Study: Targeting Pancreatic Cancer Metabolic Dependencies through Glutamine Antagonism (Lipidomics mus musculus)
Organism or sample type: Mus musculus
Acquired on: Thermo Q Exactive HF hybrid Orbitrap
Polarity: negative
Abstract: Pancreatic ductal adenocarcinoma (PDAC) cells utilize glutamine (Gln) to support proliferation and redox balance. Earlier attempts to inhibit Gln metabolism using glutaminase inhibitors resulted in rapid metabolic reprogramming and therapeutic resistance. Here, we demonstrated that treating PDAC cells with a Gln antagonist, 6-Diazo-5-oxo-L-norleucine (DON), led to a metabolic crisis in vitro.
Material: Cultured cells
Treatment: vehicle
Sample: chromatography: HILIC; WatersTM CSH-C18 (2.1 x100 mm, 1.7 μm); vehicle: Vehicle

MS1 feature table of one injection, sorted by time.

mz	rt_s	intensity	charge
496.103	1138	1.9e4	-
377.158	1138	1.7e4	-
383.143	1138	1.3e4	-
507.146	1138	1.3e4	-
1091.854	1138	1.3e4	1
609.456	1138	1.1e4	-
374.880	1138	1.1e4	-
554.117	1138	1.1e4	-
461.367	1138	9.4e3	-
1076.821	1138	8.3e3	1
963.720	1138	7.3e3	1
1029.839	1138	6.6e3	-
426.201	1138	6.3e3	-
492.109	1139	5.8e4	1
552.121	1139	1.8e4	-
495.109	1139	1.3e4	-
391.424	1139	1.2e4	-
407.817	1139	1.1e4	-
401.899	1139	8.2e3	-
641.184	1139	6.9e3	-
1057.877	1139	6.5e3	-
422.933	1143	5.6e4	-
987.793	1150	6.9e3	-
411.063	1151	2.3e4	1
502.105	1151	9.4e3	-
503.089	1151	9.3e3	1
373.083	1153	1.6e4	-
375.063	1153	1.4e4	-
410.079	1153	7.1e3	-
378.204	1154	1.0e4	-
366.204	1154	9.8e3	-
380.220	1154	7.2e3	-
436.246	1154	6.6e3	-
385.235	1155	2.1e4	-
383.219	1155	1.6e4	-
397.235	1155	1.3e4	-
399.251	1155	1.2e4	-
386.230	1155	1.2e4	-
412.246	1155	9.5e3	-
354.204	1155	9.2e3	-
